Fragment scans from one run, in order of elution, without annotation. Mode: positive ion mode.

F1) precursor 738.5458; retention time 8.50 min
strong (>30%): 307.268
medium (5-30%): 133.088 308.271 738.546
weak (<5%): 89.062 177.115 309.274 351.295 721.519

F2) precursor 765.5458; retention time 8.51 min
strong (>30%): 307.268
medium (5-30%): 133.088 308.271
weak (<5%): 89.062 177.115 289.256 309.275 351.294

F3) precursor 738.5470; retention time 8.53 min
strong (>30%): 307.268
medium (5-30%): 133.088 308.272
weak (<5%): 89.062 177.115 309.275 351.295 721.519 738.547

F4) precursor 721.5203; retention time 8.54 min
strong (>30%): 307.268
medium (5-30%): 133.088 308.272
weak (<5%): 89.062 177.115 309.275 351.295

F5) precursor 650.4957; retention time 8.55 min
strong (>30%): 307.270
medium (5-30%): 308.273
weak (<5%): 89.062 133.089 309.276

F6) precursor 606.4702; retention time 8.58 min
strong (>30%): 307.270
medium (5-30%): 308.273
weak (<5%): 133.089 309.277

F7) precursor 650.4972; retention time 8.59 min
strong (>30%): 307.270
medium (5-30%): 308.273
weak (<5%): 89.062 133.089 309.278

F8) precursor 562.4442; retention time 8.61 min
strong (>30%): 307.271
medium (5-30%): 308.274
weak (<5%): 133.090 309.278

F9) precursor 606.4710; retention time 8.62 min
strong (>30%): 307.271
medium (5-30%): 308.274
weak (<5%): 133.090 309.279

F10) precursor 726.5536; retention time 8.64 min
strong (>30%): 295.271
medium (5-30%): 133.090 296.274
weak (<5%): 89.063 177.117 297.277 339.298 709.527 726.554

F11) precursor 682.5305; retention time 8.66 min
strong (>30%): 295.273
medium (5-30%): 133.090 296.276
weak (<5%): 89.063 177.118 297.279 309.288 682.530

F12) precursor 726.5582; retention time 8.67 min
strong (>30%): 295.272
medium (5-30%): 133.090 296.276
weak (<5%): 89.063 177.118 297.279 307.272 308.275 309.284 723.486 726.557

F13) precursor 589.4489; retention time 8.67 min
strong (>30%): 307.273
medium (5-30%): 308.276 309.287
weak (<5%): 89.064 95.089 109.105 133.091 310.293 587.392

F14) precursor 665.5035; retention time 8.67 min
strong (>30%): 295.273
medium (5-30%): 296.276 309.289
weak (<5%): 89.063 133.090 297.279

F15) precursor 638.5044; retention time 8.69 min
strong (>30%): 295.273
medium (5-30%): 296.277
weak (<5%): 133.091 297.280 309.289

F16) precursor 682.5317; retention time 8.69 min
strong (>30%): 295.273
medium (5-30%): 133.091 296.277
weak (<5%): 89.064 177.119 255.240 297.280 307.274 308.277 309.287 679.464

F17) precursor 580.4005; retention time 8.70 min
strong (>30%): 295.273 309.289
medium (5-30%): 133.091 296.277 310.293
weak (<5%): 89.063 177.118 297.280 311.297 577.361 577.861

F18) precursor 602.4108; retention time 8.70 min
strong (>30%): 599.432 600.436
medium (5-30%): 309.289
weak (<5%): 307.274 310.292

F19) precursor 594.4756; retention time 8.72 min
strong (>30%): 295.272
medium (5-30%): 296.276 309.288
weak (<5%): 133.090 297.279 310.292

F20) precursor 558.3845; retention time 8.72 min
strong (>30%): 309.289 555.404 556.407
medium (5-30%): 310.292
weak (<5%): 89.063 133.091 307.272

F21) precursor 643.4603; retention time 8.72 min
strong (>30%): 309.289 643.460
medium (5-30%): 255.240 310.294
weak (<5%): 87.048 89.063 133.090 177.117 256.244 295.272 296.277 297.278 307.269 311.297 393.221 641.428 641.922

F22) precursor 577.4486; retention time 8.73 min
strong (>30%): 295.273 309.289
medium (5-30%): 133.090 296.276 310.292
weak (<5%): 89.063 177.118 297.278

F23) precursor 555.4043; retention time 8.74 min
strong (>30%): 555.404
medium (5-30%): 309.289
weak (<5%): 89.063 133.090 295.272 296.276 297.280 310.292

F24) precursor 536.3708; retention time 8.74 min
strong (>30%): 295.272 309.289
medium (5-30%): 133.090 296.276 310.292
weak (<5%): 89.064 95.089 99.048 121.105 135.121 297.279 311.295 533.331 533.833

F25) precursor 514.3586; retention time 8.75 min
strong (>30%): 309.289 511.376
medium (5-30%): 133.090 310.292 512.380
weak (<5%): 87.048 89.063 99.048 121.106 135.121 155.075 311.296

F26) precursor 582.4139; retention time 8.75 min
strong (>30%): 309.289
medium (5-30%): 133.090 310.292
weak (<5%): 89.064 121.106 144.082 177.118 311.294 393.224 579.374 579.877 580.375

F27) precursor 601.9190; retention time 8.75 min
strong (>30%): 307.272 309.288 599.431
medium (5-30%): 89.063 133.091 177.118 310.292 358.228
weak (<5%): 95.089 311.294 393.220

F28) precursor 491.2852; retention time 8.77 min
strong (>30%): 399.220 400.223 476.261
medium (5-30%): 295.273 309.289 371.224 447.222 461.238 475.254 477.264 491.285
weak (<5%): 310.292 372.226 385.203 398.212 401.226 413.235 431.226 433.207 448.226 462.241 463.290 478.268

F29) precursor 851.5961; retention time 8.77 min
strong (>30%): 851.596
medium (5-30%): 283.273 284.276
weak (<5%): 89.064 133.090 177.118 285.279 309.289 847.643 848.648

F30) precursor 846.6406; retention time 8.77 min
strong (>30%): 283.273
medium (5-30%): 133.090 284.276 846.641
weak (<5%): 89.063 177.118 285.279 327.300 829.612

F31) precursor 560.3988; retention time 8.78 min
strong (>30%): 309.289
medium (5-30%): 133.091 307.273 310.293 557.364
weak (<5%): 89.064 135.121 144.083 177.118 311.296 349.193 393.221 557.865 558.365

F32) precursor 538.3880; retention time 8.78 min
strong (>30%): 309.289
medium (5-30%): 89.063 133.090 310.292
weak (<5%): 177.118 311.296 535.348

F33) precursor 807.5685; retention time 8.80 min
strong (>30%): 807.568
medium (5-30%): 283.272 284.276
weak (<5%): 133.090 285.279 309.288 804.617

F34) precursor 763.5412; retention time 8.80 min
strong (>30%): 763.541
medium (5-30%): 283.272
weak (<5%): 184.080 284.275 285.278 333.290 760.592

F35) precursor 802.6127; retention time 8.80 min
strong (>30%): 283.272
medium (5-30%): 133.091 284.276 802.612
weak (<5%): 89.064 177.118 309.289

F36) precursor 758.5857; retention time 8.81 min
strong (>30%): 283.272
medium (5-30%): 133.090 284.276 758.585
weak (<5%): 89.064 177.118 184.080 285.279 741.558

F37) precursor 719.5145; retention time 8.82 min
strong (>30%): 719.515
weak (<5%): 283.272 284.276 285.279 333.291

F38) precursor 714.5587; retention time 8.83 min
strong (>30%): 283.273
medium (5-30%): 133.091 284.276
weak (<5%): 177.118 697.531 714.559

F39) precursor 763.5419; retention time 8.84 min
strong (>30%): 309.289 763.542
medium (5-30%): 184.080 283.273 284.276 310.292
weak (<5%): 87.048 89.064 125.004 133.091 155.075 185.083 285.280 307.271 333.290 760.602 761.525 761.609

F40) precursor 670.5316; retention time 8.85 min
strong (>30%): 283.273
medium (5-30%): 284.277
weak (<5%): 133.091 285.280 670.531

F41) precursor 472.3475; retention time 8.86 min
strong (>30%): 309.289
medium (5-30%): 89.064 133.091 196.092 310.293 469.308 469.809 470.310
weak (<5%): 95.090 97.105 109.105 121.106 135.121 152.064 161.071 174.079 218.107 240.121 277.105 311.299

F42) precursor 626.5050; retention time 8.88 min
strong (>30%): 283.273
medium (5-30%): 284.277
weak (<5%): 133.091

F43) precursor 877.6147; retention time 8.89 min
strong (>30%): 877.615
medium (5-30%): 309.290 310.293
weak (<5%): 89.064 133.091 177.119 311.296 873.663 874.665

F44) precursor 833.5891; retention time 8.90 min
strong (>30%): 833.590
medium (5-30%): 309.290 310.294
weak (<5%): 133.091 311.297 829.636 830.640

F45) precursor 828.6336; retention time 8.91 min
strong (>30%): 309.291
medium (5-30%): 133.091 310.294 828.633
weak (<5%): 89.064 177.119 311.297 353.318 811.606

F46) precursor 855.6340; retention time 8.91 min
strong (>30%): 309.290
medium (5-30%): 133.091 310.294
weak (<5%): 89.064 177.119 311.297 353.318

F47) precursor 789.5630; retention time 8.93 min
strong (>30%): 789.564
medium (5-30%): 309.291 310.295
weak (<5%): 133.091 311.297 786.614

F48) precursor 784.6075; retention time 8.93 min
strong (>30%): 309.291
medium (5-30%): 133.091 310.294 784.607
weak (<5%): 89.064 177.119 311.297 353.319 767.580

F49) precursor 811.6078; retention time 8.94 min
strong (>30%): 309.291
medium (5-30%): 133.091 310.294
weak (<5%): 89.064 177.119 311.297 353.319

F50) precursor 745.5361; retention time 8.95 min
strong (>30%): 745.537
weak (<5%): 309.291 310.295 311.298

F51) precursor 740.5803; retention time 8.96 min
strong (>30%): 309.291
medium (5-30%): 133.092 310.295
weak (<5%): 89.064 177.119 311.297 353.320 723.554 740.581

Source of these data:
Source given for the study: food metagenome
MS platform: maXis
Method: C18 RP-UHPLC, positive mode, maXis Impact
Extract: ethanol
Title: GFOP - Food - Plate8 normalLQ
